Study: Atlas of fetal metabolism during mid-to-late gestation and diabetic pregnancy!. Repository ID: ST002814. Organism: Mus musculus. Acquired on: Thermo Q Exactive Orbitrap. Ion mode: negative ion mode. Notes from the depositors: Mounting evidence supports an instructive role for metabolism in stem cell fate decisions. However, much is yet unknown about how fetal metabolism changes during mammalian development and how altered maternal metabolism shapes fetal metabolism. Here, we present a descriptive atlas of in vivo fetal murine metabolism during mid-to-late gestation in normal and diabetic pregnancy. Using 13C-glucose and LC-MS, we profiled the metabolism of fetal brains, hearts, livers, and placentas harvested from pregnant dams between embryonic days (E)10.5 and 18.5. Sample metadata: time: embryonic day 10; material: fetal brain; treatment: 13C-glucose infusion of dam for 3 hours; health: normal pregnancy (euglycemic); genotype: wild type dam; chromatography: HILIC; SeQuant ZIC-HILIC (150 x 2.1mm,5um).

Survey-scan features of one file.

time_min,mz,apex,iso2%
12.16,260.9096,1.1e4,-
12.16,233.1022,1.1e4,-
12.16,194.8755,1.0e4,-
12.16,185.0770,1.0e4,-
12.16,263.0799,9.7e3,-
12.16,221.1813,9.5e3,-
12.16,396.1652,9.0e3,-
12.21,145.0519,3.3e4,-
12.21,210.0035,3.3e4,-
12.21,131.9925,2.7e4,-
12.21,278.9200,2.6e4,-
12.21,184.9319,2.4e4,-
12.21,94.9689,1.6e4,-
12.21,351.0090,1.6e4,-
12.21,277.0561,1.2e4,-
12.21,427.0073,1.2e4,-
12.21,99.9243,1.2e4,-
12.21,166.0134,9.8e3,-
12.21,159.1015,9.0e3,-
12.27,127.9468,1.2e4,-
12.27,175.0237,1.1e4,-
12.27,260.1287,1.0e4,-
12.27,338.8865,9.3e3,-
12.32,209.0082,2.0e5,-
12.32,272.8828,1.7e5,-
12.32,112.0026,1.3e5,-
12.32,182.9878,7.3e4,-
12.32,184.9858,2.3e4,-
12.32,274.8802,2.0e4,-
12.32,356.8968,1.6e4,-
12.32,504.1139,1.5e4,-
12.32,215.0917,9.1e3,-
12.37,418.0387,1.4e5,-
12.37,440.0202,1.2e5,-
12.37,183.9876,1.0e5,-
12.37,319.9978,6.2e4,-
12.37,320.1206,6.2e4,-
12.37,440.0071,6.1e4,-
12.37,462.0029,5.0e4,-
12.37,531.1489,3.9e4,-
12.37,273.8826,3.7e4,-
12.37,386.0073,3.4e4,-
12.37,198.9876,3.4e4,-
12.37,488.1361,3.0e4,-
12.37,173.0079,2.8e4,-
12.37,510.1160,2.4e4,-
12.37,483.9845,2.4e4,-
12.37,96.9432,1.1e4,-
12.37,126.0547,1.0e4,-
12.43,240.0507,2.0e5,-
12.43,364.0255,1.4e5,-
12.43,324.0750,1.1e5,-
12.43,424.0351,8.9e4,-
12.43,216.0504,8.7e4,-
12.43,342.0313,8.5e4,-
12.43,663.1137,8.4e4,-
12.43,641.1306,8.2e4,-
12.43,419.9867,7.3e4,-
12.43,110.0232,6.9e4,-
12.43,182.9381,5.9e4,-
12.43,111.0073,5.6e4,-
12.43,358.0083,5.3e4,-
12.43,146.0445,4.8e4,-
12.43,364.0131,4.6e4,-
12.43,358.0177,4.5e4,-
12.43,128.5260,4.4e4,-
12.43,502.0120,4.4e4,-
12.43,461.9886,3.5e4,-
12.43,160.5298,3.0e4,-
12.43,172.0604,2.9e4,-
12.43,225.9985,2.9e4,-
12.43,80.0156,2.8e4,-
12.43,137.5313,2.4e4,-
12.43,423.0381,2.2e4,-
12.43,234.0037,2.0e4,-
12.43,385.9947,2.0e4,-
12.43,196.0603,1.9e4,-
12.43,184.9348,1.9e4,-
12.43,284.0403,1.9e4,-
12.43,380.0007,1.8e4,-
12.43,379.9889,1.8e4,-
12.43,477.9649,1.6e4,-
12.43,553.1328,1.6e4,-
12.43,362.0301,1.5e4,-
12.43,104.9987,1.4e4,-
12.43,346.0575,1.4e4,-
12.43,316.8885,1.2e4,-
12.43,269.2117,9.7e3,-
12.48,494.1729,6.5e4,-
12.48,320.2130,4.9e4,-
12.48,350.8598,2.9e4,-
12.48,592.1499,2.2e4,-
12.48,319.9153,1.3e4,-
12.48,233.0296,1.2e4,-
12.48,242.1027,8.8e3,-
12.53,516.1566,3.6e4,-
12.53,336.8977,2.9e4,-
12.53,341.1910,2.2e4,-
12.53,538.1382,2.0e4,-
12.53,173.1173,9.6e3,-
12.59,173.0445,2.7e4,-
12.59,173.1632,2.5e4,-
12.59,173.0769,2.3e4,-
12.64,131.0813,2.0e5,-
12.64,271.0809,1.0e5,-
12.64,293.0628,9.7e4,-
12.64,182.9905,7.8e4,-
12.64,369.1970,7.6e4,-
12.64,182.9564,7.2e4,-
12.64,347.2152,6.9e4,-
12.64,213.0834,6.4e4,-
12.64,229.0611,5.6e4,-
12.64,279.0681,4.4e4,-
12.64,253.0761,4.3e4,-
12.64,257.0862,4.2e4,-
12.64,384.1915,4.2e4,-
12.64,174.1007,4.1e4,-
12.64,178.0587,3.9e4,-
12.64,182.9300,3.5e4,-
12.64,211.0592,2.6e4,-
12.64,391.1792,2.3e4,-
12.64,182.9793,2.0e4,-
12.64,156.0766,1.9e4,-
12.64,251.0936,1.7e4,-
12.64,369.1846,1.7e4,-
12.64,309.0276,1.5e4,-
12.64,467.1743,1.5e4,-
12.64,222.0837,1.2e4,-
12.64,391.0394,1.1e4,-
12.64,451.0424,1.1e4,-
12.64,215.0809,1.0e4,-
12.64,94.9822,1.0e4,-
12.64,295.0418,1.0e4,-
12.64,155.9457,9.4e3,-
12.64,164.0341,9.1e3,-
12.69,173.9564,6.8e4,-
12.69,235.0781,6.3e4,-
12.69,315.0443,3.3e4,-
12.69,301.0501,3.3e4,-
12.69,173.0422,3.0e4,-
12.69,295.0330,2.9e4,-
12.69,173.1110,2.1e4,-
12.69,445.1921,2.0e4,-
12.69,293.0504,1.9e4,-
12.69,319.0480,1.8e4,-
12.69,362.1473,1.7e4,-
12.69,373.0651,1.5e4,-
12.69,335.0256,1.3e4,-
12.69,391.1664,1.2e4,-
12.69,233.9236,1.2e4,-
12.69,407.0480,1.1e4,-
12.69,331.0093,9.7e3,-
12.69,143.0112,9.6e3,-
12.75,315.0319,1.5e4,-
12.75,337.0266,1.2e4,-
12.75,309.0367,1.1e4,-
12.80,160.9684,1.2e4,-
12.80,199.9527,9.6e3,-
12.80,85.0030,9.2e3,-
12.86,198.9532,8.3e4,-
12.97,197.9569,2.1e4,-
12.97,307.0789,1.0e4,-
13.03,187.1190,2.5e5,-
13.03,196.9750,4.4e4,-
13.03,183.0260,3.6e4,-
13.03,209.1009,3.3e4,-
13.03,138.9862,2.3e4,-
13.03,164.9827,1.1e4,-
13.09,182.8983,9.1e4,-
13.09,112.9360,4.3e4,-
13.09,94.9548,1.9e4,-
13.09,317.8734,1.7e4,-
13.09,184.9369,1.4e4,-
13.09,257.9242,1.4e4,-
13.09,260.8917,1.0e4,-
13.09,216.9149,1.0e4,-
13.09,278.8897,9.2e3,-
13.09,134.9242,9.0e3,-
13.14,192.9186,3.9e4,-
13.14,297.9166,1.3e4,-
13.20,258.9205,5.1e4,-
13.20,276.9314,4.6e4,-
13.20,220.9354,4.0e4,-
13.20,449.1039,3.2e4,-
13.20,275.9347,1.4e4,-
13.20,238.9097,1.3e4,-
13.26,260.9285,1.4e4,-
13.26,277.9308,1.0e4,-
13.26,166.1099,9.7e3,-
13.26,96.9933,9.2e3,-
13.26,124.0391,9.0e3,-
13.32,94.9916,1.7e5,-
13.38,242.9133,1.4e4,-
13.44,298.9129,4.5e4,-
13.44,320.8954,2.1e4,-
13.44,167.9431,1.2e4,-
13.44,214.9386,1.2e4,-
13.44,219.9391,1.1e4,-
13.44,100.0390,1.1e4,-
13.44,280.8727,1.0e4,-
13.50,182.9354,7.7e4,-
13.50,182.9873,6.1e4,-
13.50,176.9410,5.6e4,-
13.50,185.0250,2.4e4,-
13.50,95.0039,2.0e4,-
13.50,94.9693,1.6e4,-
13.50,236.9208,1.3e4,-
13.50,157.0606,1.1e4,-
13.50,198.9234,1.1e4,-
13.50,182.9263,1.0e4,-
13.50,230.9037,9.5e3,-
13.56,225.0033,3.3e4,-
13.56,194.9392,2.4e4,-
13.62,174.9169,1.7e4,-
13.62,117.0394,1.3e4,-
13.62,274.9058,9.3e3,-
13.62,216.9339,9.2e3,-
13.68,182.9911,7.1e4,-
13.68,297.1524,1.3e4,-
13.68,316.9110,1.1e4,-
13.74,183.0306,5.3e4,-
13.74,133.9838,9.3e3,-
13.79,300.8531,2.0e4,-
13.79,380.8315,1.3e4,-
13.79,276.8471,1.0e4,-
13.85,260.8732,1.4e5,-
13.85,118.9409,6.7e4,-
13.85,282.8552,3.6e4,-
13.85,358.8498,2.0e4,-
13.85,138.9310,1.7e4,-
13.85,278.8709,1.5e4,-
13.85,240.8953,1.3e4,-
13.85,378.8423,1.3e4,-
13.85,471.9612,1.1e4,-
13.85,322.8476,1.1e4,-
13.85,250.1442,1.0e4,-
13.85,294.8487,9.2e3,-
13.92,143.9143,4.7e4,-
13.92,310.9015,1.5e4,-
13.92,484.8786,1.2e4,-
13.92,180.9882,1.1e4,-
13.92,280.8602,1.0e4,-
13.97,358.8374,3.2e4,-
13.97,237.0909,1.5e4,-
14.03,311.1682,2.6e4,-
14.03,186.9032,1.2e4,-
14.03,229.8889,1.2e4,-
14.09,158.9241,1.2e5,-
14.09,340.8390,9.7e4,-
14.09,406.9015,9.0e4,9
14.09,178.9141,2.9e4,-
14.09,380.8191,1.9e4,-
14.09,438.8164,1.5e4,-
14.09,320.8618,1.2e4,-
14.15,182.9874,6.6e4,-
14.15,362.8212,2.6e4,-
14.15,123.9451,2.3e4,-
14.15,388.8910,1.1e4,-
14.15,182.9818,1.0e4,-
14.15,360.8258,9.7e3,-
14.15,438.8028,8.9e3,-
14.21,95.0037,1.8e4,-
14.21,75.9932,1.2e4,-
14.21,307.9947,9.2e3,-
14.33,182.8957,7.8e4,-
14.33,182.9304,4.7e4,-
14.33,408.8895,1.4e4,-
14.33,416.8329,1.2e4,-
14.39,184.8932,2.7e4,-
14.39,94.9546,1.6e4,-
14.39,210.9167,1.1e4,-
14.39,115.0499,1.0e4,-
14.39,198.9233,9.3e3,-
14.39,165.9966,9.0e3,-
14.44,268.0707,2.9e4,-
14.44,94.9819,1.0e4,-
14.51,184.9365,1.6e4,-
14.51,330.9129,1.5e4,-
14.51,290.0163,1.3e4,-
14.51,118.9028,9.4e3,-
14.56,183.0269,6.1e4,-
14.56,148.9606,3.6e4,-
14.56,256.8900,1.6e4,-
14.56,182.9425,9.1e3,-
14.56,232.8989,9.0e3,-
14.68,398.8236,7.1e4,-
14.68,182.9379,6.3e4,-
14.68,209.8923,2.0e4,-
14.68,420.8054,1.4e4,-
14.68,198.9079,1.3e4,-
14.68,272.9161,1.2e4,-
14.68,330.8589,9.3e3,-
14.74,74.9924,8.3e4,-
14.74,182.9908,7.7e4,-
14.74,184.9892,2.5e4,-
14.74,184.8952,2.2e4,-
14.74,258.8913,2.1e4,-
14.74,212.9495,1.8e4,-
14.74,152.9699,1.6e4,-
14.74,94.9553,1.4e4,-
14.74,174.9733,1.1e4,-
14.80,141.9651,2.0e4,-
14.80,430.8725,1.6e4,-
14.80,83.9928,1.2e4,-
14.80,148.0602,1.1e4,-
14.86,250.0361,5.5e4,-
14.86,188.9535,2.4e4,-
14.86,182.9791,2.4e4,-
14.86,174.9402,1.4e4,-
14.92,134.9597,5.4e4,-
14.92,132.9830,3.3e4,-
14.92,252.9433,1.9e4,-
14.92,165.9422,1.7e4,-
14.92,372.9139,1.1e4,-
14.98,140.9643,1.5e5,-
14.98,235.9529,5.9e4,-
14.98,350.8938,1.3e4,-
14.98,234.9256,1.3e4,-
14.98,168.9476,1.2e4,-
14.98,313.9304,1.2e4,-
15.03,328.9244,1.5e5,9
15.03,214.9329,2.3e4,-
15.03,172.9754,2.1e4,-
15.03,234.9318,1.6e4,-
15.03,305.9937,1.4e4,-
15.03,388.8529,1.2e4,-
15.03,312.9098,1.1e4,-
15.03,316.8814,1.1e4,-
15.09,90.9700,1.9e5,-
15.09,172.9692,1.8e5,-
15.09,154.9585,4.2e4,-
15.09,182.9937,2.7e4,-
15.09,182.9978,2.2e4,-
15.09,152.9823,1.8e4,-
15.09,190.9178,1.6e4,-
15.09,150.9368,1.4e4,-
15.09,94.9691,1.4e4,-
15.09,232.9489,9.7e3,-
15.09,284.0481,9.7e3,-
15.09,142.0860,9.5e3,-
15.15,251.9467,2.1e4,-
15.15,328.8869,1.1e4,-
15.15,276.9255,1.0e4,-
15.15,232.9364,9.9e3,-
15.15,221.1814,9.6e3,-
15.21,250.9471,1.9e5,-
15.21,238.9480,1.8e4,-
15.21,348.8606,1.3e4,-
15.21,270.8925,1.0e4,-
15.27,182.8960,6.9e4,-
15.27,76.9900,1.5e4,-
15.27,315.8849,1.3e4,-
15.27,394.8589,9.5e3,-
15.27,478.7898,9.1e3,-
15.33,156.9419,1.7e5,-
15.33,372.8754,1.9e4,-
15.33,184.9368,1.4e4,-
15.33,198.9485,1.2e4,-
15.33,292.9158,1.0e4,-
15.33,151.0388,9.3e3,-
15.39,183.0294,7.9e4,-
15.39,392.8627,2.5e4,-
15.39,280.9046,2.4e4,-
15.39,114.9503,2.2e4,-
15.39,156.9476,1.4e4,-
15.39,118.0077,1.1e4,-
15.45,314.8855,8.0e4,-
15.45,332.8957,3.5e4,-
15.45,414.8439,2.3e4,-
15.50,206.0458,6.1e4,-
15.50,354.8780,4.9e4,-
15.50,154.9710,1.8e4,-
15.50,175.9319,1.2e4,-
15.50,173.9689,9.3e3,-
15.50,254.9308,9.2e3,-
15.50,198.9232,8.9e3,-
15.57,336.8674,2.6e4,-
15.57,189.9576,2.1e4,-
15.57,215.0464,1.2e4,-
15.57,156.9539,9.5e3,-
15.62,158.9748,2.6e4,-
15.62,94.9824,1.1e4,-
15.62,138.9816,9.3e3,-
15.68,192.9749,1.3e4,-
15.74,254.9186,1.2e5,-
15.74,288.8947,2.2e4,-
15.74,142.9619,2.1e4,-
15.74,95.0038,2.0e4,-
15.74,258.9027,8.8e3,-
15.80,194.9513,9.0e4,-
15.80,376.8600,3.9e4,-
15.80,200.9412,1.8e4,-
15.80,240.8892,1.5e4,-
15.80,258.9474,1.1e4,-
15.80,256.9155,1.1e4,-
15.80,370.8514,9.0e3,-
15.86,272.0184,2.1e4,-
15.86,276.9009,1.9e4,-
15.86,300.9033,1.7e4,-
15.86,460.8424,1.6e4,-
